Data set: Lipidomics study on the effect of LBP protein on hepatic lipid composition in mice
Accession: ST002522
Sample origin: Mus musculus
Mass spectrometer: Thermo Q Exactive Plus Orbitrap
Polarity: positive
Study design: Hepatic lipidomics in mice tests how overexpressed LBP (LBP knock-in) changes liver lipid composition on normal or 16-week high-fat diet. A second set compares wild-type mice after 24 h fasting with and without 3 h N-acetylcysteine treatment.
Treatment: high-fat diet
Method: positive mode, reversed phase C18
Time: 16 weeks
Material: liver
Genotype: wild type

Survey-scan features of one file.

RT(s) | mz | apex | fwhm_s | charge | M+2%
402 | 824.7747 | 3.1e5 | 7 | 1 | -
402 | 904.8351 | 2.8e5 | 7 | 1 | -
402 | 547.5224 | 2.7e5 | 7 | 1 | -
402 | 872.7747 | 2.5e5 | 4 | - | -
402 | 587.5153 | 2.2e5 | 6 | 1 | -
403 | 814.5624 | 1.2e5 | 12 | 1 | -
406 | 800.5260 | 1.1e5 | 8 | 1 | -
408 | 618.4796 | 9.9e4 | 7 | - | -
409 | 576.4681 | 5.4e5 | 7 | 1 | -
409 | 598.4507 | 1.1e5 | 6 | - | -
410 | 852.8045 | 1.6e6 | 4 | 1 | 16
410 | 902.8200 | 1.2e6 | 4 | - | -
410 | 850.7886 | 1.1e6 | 4 | 1 | -
410 | 824.7739 | 9.7e5 | 4 | 1 | -
410 | 904.8341 | 6.7e5 | 4 | - | -
410 | 880.8355 | 6.5e5 | 4 | 1 | -
410 | 881.7613 | 2.2e5 | 7 | 1 | -
410 | 337.2748 | 1.9e5 | 7 | - | -
410 | 304.8961 | 1.8e5 | 263 | - | -
410 | 792.5788 | 1.6e5 | 7 | 1 | -
410 | 788.5478 | 1.6e5 | 8 | 1 | -
410 | 879.7469 | 1.3e5 | 7 | 1 | -
410 | 577.5217 | 1.3e5 | 10 | - | -
410 | 776.5824 | 1.0e5 | 10 | - | -
410 | 793.5024 | 9.9e4 | 7 | - | -
410 | 826.5413 | 9.8e4 | 10 | 1 | -
412 | 774.5680 | 1.3e5 | 15 | 1 | -
416 | 855.5618 | 1.0e5 | 33 | - | -
417 | 862.5642 | 1.1e5 | 7 | - | -
419 | 620.4954 | 4.3e5 | 7 | 1 | -
420 | 876.8056 | 4.7e5 | 6 | 1 | -
420 | 875.7939 | 1.8e5 | 7 | - | -
421 | 832.5164 | 1.1e5 | 8 | 1 | -
423 | 803.2476 | 2.7e5 | 6 | 1 | 56
424 | 776.2365 | 7.6e5 | 7 | 1 | 62
424 | 818.2590 | 1.0e5 | 6 | - | -
425 | 776.5266 | 1.8e5 | 8 | 1 | -
425 | 900.5641 | 1.7e5 | 7 | 1 | -
427 | 814.5636 | 2.4e5 | 10 | 1 | -
428 | 818.5947 | 2.0e5 | 14 | 1 | -
431 | 876.8052 | 1.1e6 | 5 | 1 | -
431 | 874.7897 | 8.1e5 | 5 | 1 | -
431 | 802.5422 | 5.7e5 | 8 | 1 | -
431 | 852.8048 | 4.8e5 | 5 | 1 | 23
431 | 806.5584 | 4.6e5 | 7 | 1 | -
431 | 902.8208 | 4.1e5 | 5 | 1 | -
431 | 904.8360 | 3.3e5 | 5 | 1 | -
431 | 880.8364 | 3.0e5 | 5 | 1 | -
431 | 850.7893 | 3.0e5 | 5 | 1 | -
431 | 824.7742 | 2.9e5 | 5 | 1 | -
431 | 848.7744 | 2.6e5 | 5 | - | -
432 | 828.5583 | 7.8e5 | 8 | 1 | 34
434 | 843.5189 | 4.0e5 | 7 | 1 | -
435 | 838.5634 | 1.1e6 | 7 | 1 | 17
435 | 339.2908 | 4.4e5 | 8 | 1 | -
435 | 385.2752 | 2.9e5 | 7 | 1 | -
435 | 821.5364 | 2.4e5 | 7 | - | -
435 | 865.5007 | 1.7e5 | 7 | 1 | -
435 | 798.5686 | 1.3e5 | 10 | 1 | -
436 | 752.5263 | 1.7e5 | 7 | 1 | -
439 | 878.5737 | 9.6e5 | 6 | 1 | 19
439 | 608.4684 | 2.0e5 | 8 | 1 | -
439 | 842.5944 | 1.7e5 | 7 | 1 | -
439 | 864.5795 | 1.1e5 | 11 | 1 | -
441 | 876.8048 | 1.5e6 | 5 | 1 | -
441 | 874.7897 | 9.7e5 | 5 | 1 | -
441 | 852.8050 | 5.5e5 | 5 | 1 | -
441 | 902.8209 | 4.8e5 | 5 | 1 | -
441 | 904.8354 | 3.7e5 | 5 | 1 | -
441 | 850.7888 | 3.6e5 | 7 | - | -
441 | 880.8360 | 3.1e5 | 5 | 1 | -
441 | 824.7740 | 3.0e5 | 5 | 1 | -
441 | 848.7741 | 3.0e5 | 22 | - | -
442 | 830.5585 | 4.2e5 | 8 | 1 | -
442 | 854.5578 | 2.3e5 | 7 | 1 | -
442 | 1372.8011 | 2.2e5 | 8 | 1 | 31
442 | 442.3559 | 1.8e5 | 7 | - | -
442 | 1394.7842 | 1.4e5 | 7 | 1 | -
442 | 719.8779 | 1.4e5 | 5 | 2 | -
443 | 806.5592 | 9.2e5 | 10 | 1 | 12
443 | 226.9526 | 3.1e5 | 220 | - | -
445 | 483.3838 | 3.9e5 | 7 | 1 | -
445 | 429.3747 | 2.7e5 | 7 | 1 | -
445 | 469.3681 | 1.9e5 | 6 | - | -
445 | 424.8987 | 1.2e5 | 255 | - | -
449 | 556.5325 | 2.1e5 | 7 | - | -
449 | 1169.7214 | 1.3e5 | 7 | 1 | -
450 | 778.5421 | 2.2e6 | 8 | 1 | -
450 | 800.5234 | 2.0e5 | 7 | 1 | -
450 | 772.5542 | 9.9e4 | 7 | 1 | -
452 | 876.8050 | 1.2e6 | 7 | 1 | -
452 | 874.7896 | 7.4e5 | 7 | 1 | -
452 | 852.8053 | 5.2e5 | 7 | 1 | -
452 | 814.5634 | 5.1e5 | 7 | 1 | 14
452 | 902.8208 | 4.2e5 | 7 | 1 | -
452 | 904.8351 | 2.9e5 | 8 | - | -
452 | 819.5194 | 2.5e5 | 7 | 1 | -
452 | 824.7742 | 2.4e5 | 7 | - | -
452 | 797.5370 | 1.7e5 | 5 | - | -
452 | 786.5108 | 1.6e5 | 7 | 1 | -
452 | 1153.7272 | 1.6e5 | 7 | 1 | -
452 | 361.2752 | 1.6e5 | 7 | - | -
452 | 881.8395 | 1.5e5 | 10 | - | -
453 | 366.3746 | 9.9e5 | 7 | 1 | -
453 | 675.5473 | 5.1e5 | 7 | 1 | -
453 | 788.5479 | 2.6e5 | 7 | 1 | -
453 | 611.3681 | 1.9e5 | 7 | - | -
453 | 382.4060 | 1.5e5 | 5 | - | -
454 | 780.5573 | 1.9e6 | 7 | 1 | -
454 | 590.4842 | 5.9e5 | 7 | 1 | -
454 | 340.3588 | 5.0e5 | 6 | 1 | -
454 | 462.1485 | 2.9e5 | 11 | 1 | 23
454 | 712.4892 | 2.5e5 | 7 | - | -
454 | 599.5067 | 1.8e5 | 7 | - | -
454 | 698.4733 | 1.7e5 | 6 | - | -
454 | 927.5011 | 1.7e5 | 6 | 1 | -
454 | 612.4663 | 1.3e5 | 7 | - | -
454 | 793.5029 | 1.0e5 | 6 | - | -
456 | 900.5637 | 9.3e5 | 7 | 1 | 16
456 | 623.5068 | 4.6e5 | 7 | 1 | -
456 | 905.5196 | 4.2e5 | 7 | 1 | -
456 | 830.5580 | 4.2e5 | 7 | 1 | -
456 | 883.5372 | 2.8e5 | 6 | 1 | -
456 | 469.3313 | 1.4e5 | 57 | - | -
456 | 368.3536 | 1.2e5 | 6 | - | -
456 | 842.5942 | 1.0e5 | 11 | - | -
456 | 445.1219 | 1.0e5 | 15 | - | -
457 | 876.5553 | 1.7e6 | 7 | 1 | 15
457 | 670.2449 | 1.5e5 | 6 | - | -
457 | 213.6399 | 1.4e5 | 7 | - | -
457 | 892.5287 | 1.4e5 | 6 | 1 | 100
457 | 938.5260 | 1.1e5 | 6 | - | -
458 | 826.5394 | 6.9e5 | 10 | 1 | 22
458 | 944.5432 | 2.6e5 | 7 | 1 | -
461 | 874.7891 | 2.2e6 | 6 | 1 | -
461 | 852.8045 | 1.2e6 | 6 | 1 | 15
461 | 902.8199 | 9.9e5 | 6 | 1 | -
461 | 850.7888 | 9.1e5 | 4 | 1 | -
461 | 848.7739 | 7.4e5 | 4 | - | -
461 | 824.7735 | 7.0e5 | 6 | 1 | -
461 | 790.5628 | 6.5e5 | 7 | 1 | -
461 | 900.8046 | 6.3e5 | 6 | - | -
461 | 880.8355 | 5.7e5 | 6 | 1 | -
461 | 904.8342 | 5.2e5 | 6 | 1 | -
461 | 337.2749 | 3.9e5 | 7 | 1 | -
461 | 795.5181 | 3.8e5 | 7 | 1 | -
461 | 773.5359 | 2.7e5 | 7 | - | -
461 | 817.4999 | 1.9e5 | 7 | 1 | -
463 | 880.5889 | 1.2e5 | 6 | - | -
464 | 701.5629 | 9.2e5 | 7 | 1 | -
464 | 534.4879 | 2.9e5 | 7 | 1 | -
464 | 846.4651 | 1.6e5 | 7 | 1 | -
464 | 634.5113 | 1.6e5 | 6 | - | -
464 | 723.5446 | 1.5e5 | 7 | - | -
465 | 780.5573 | 1.9e6 | 8 | 1 | -
465 | 830.4985 | 1.2e6 | 8 | 1 | 13
465 | 852.4801 | 5.3e5 | 8 | 1 | 15
465 | 874.4617 | 2.3e5 | 8 | 1 | -
465 | 802.5392 | 2.2e5 | 7 | - | -
465 | 868.4465 | 1.1e5 | 10 | 1 | -
467 | 704.5254 | 1.5e5 | 11 | 1 | -
470 | 776.5235 | 3.3e5 | 7 | 1 | -
470 | 736.4952 | 1.1e5 | 6 | - | -
471 | 874.7888 | 1.9e6 | 6 | - | -
471 | 852.8039 | 1.0e6 | 6 | 1 | -
471 | 902.8200 | 9.5e5 | 6 | 1 | -
471 | 878.8156 | 8.4e5 | 6 | 1 | -
471 | 824.7734 | 6.1e5 | 6 | 1 | -
471 | 880.8351 | 5.5e5 | 6 | 1 | -
471 | 904.8342 | 5.4e5 | 7 | 1 | -
471 | 834.5317 | 3.3e5 | 10 | - | -
473 | 438.5050 | 1.0e6 | 7 | 1 | -
473 | 768.5553 | 2.0e5 | 8 | - | -
473 | 526.4335 | 1.5e5 | 78 | - | -
473 | 613.1862 | 1.3e5 | 416 | 1 | -
474 | 903.5006 | 1.8e6 | 7 | 1 | 14
474 | 897.4856 | 8.0e5 | 6 | 1 | 17
474 | 905.5970 | 6.7e5 | 6 | - | -
474 | 538.5217 | 5.5e5 | 8 | 1 | -
474 | 207.6398 | 4.2e5 | 8 | 2 | -
474 | 971.4883 | 3.8e5 | 8 | 1 | 34
474 | 965.4720 | 3.3e5 | 7 | - | -
474 | 365.1069 | 3.0e5 | 36 | - | -
474 | 913.4558 | 2.9e5 | 6 | - | -
474 | 889.6244 | 2.7e5 | 8 | 1 | -
474 | 960.6564 | 2.2e5 | 6 | 1 | -
474 | 874.6106 | 1.9e5 | 8 | - | -
474 | 219.1375 | 1.8e5 | 7 | - | -
474 | 888.6261 | 1.6e5 | 8 | - | -
474 | 492.4070 | 1.5e5 | 36 | - | -
474 | 438.3808 | 1.4e5 | 43 | - | -
474 | 1039.4804 | 1.4e5 | 7 | - | -
474 | 1001.4696 | 1.3e5 | 6 | - | -
474 | 914.5248 | 1.2e5 | 11 | - | -
474 | 1023.4510 | 1.1e5 | 6 | - | -
474 | 912.5149 | 1.0e5 | 8 | - | -
475 | 812.5253 | 1.2e6 | 7 | 1 | -
475 | 868.5288 | 6.3e5 | 8 | 1 | 65
475 | 920.5431 | 4.1e5 | 8 | 1 | -
475 | 301.5481 | 2.3e5 | 8 | - | -
